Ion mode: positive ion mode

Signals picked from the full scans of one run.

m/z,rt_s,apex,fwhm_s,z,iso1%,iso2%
130.007,7,3.5e1,4,-,-,-
186.956,11,4.7e1,5,-,-,-
117.938,11,3.5e1,12,-,-,-
186.960,16,3.9e1,6,-,-,-
145.932,18,3.6e1,25,-,-,-
117.935,22,3.7e1,9,-,-,-
143.961,23,3.8e1,26,-,-,-
118.944,27,3.9e1,36,-,-,-
186.957,30,4.1e1,27,-,-,-
143.961,33,4.3e1,12,-,-,-
145.932,33,4.0e1,8,-,-,-
117.936,34,4.1e1,16,-,-,-
158.005,39,6.0e1,11,-,-,-
112.112,41,5.4e1,4,-,-,-
129.140,42,5.5e1,4,-,-,-
265.933,43,1.1e2,3,-,-,-
239.966,43,1.1e2,4,-,-,-
149.956,43,9.3e1,5,-,-,-
415.870,43,6.5e1,4,-,-,-
105.005,43,5.9e1,4,-,-,-
151.953,43,5.4e1,4,-,-,-
543.860,43,5.4e1,3,-,-,-
129.028,43,5.4e1,4,-,-,-
680.801,43,5.3e1,3,-,-,-
152.038,43,4.7e1,3,-,-,-
116.987,43,3.6e1,4,-,-,-
214.916,43,1.4e2,4,-,-,-
201.976,43,1.4e2,4,-,-,-
540.866,43,1.3e2,4,-,-,-
383.924,43,1.3e2,3,-,-,-
442.865,43,1.3e2,3,-,-,-
398.897,43,1.3e2,3,-,-,-
556.842,43,1.3e2,3,-,-,-
183.966,43,1.2e2,4,-,-,-
655.844,43,1.2e2,4,-,-,-
428.893,43,1.2e2,4,-,-,-
222.908,43,1.0e2,3,-,-,-
526.890,43,8.9e1,4,-,-,-
414.877,43,8.8e1,3,-,-,-
411.915,43,8.4e1,3,-,-,-
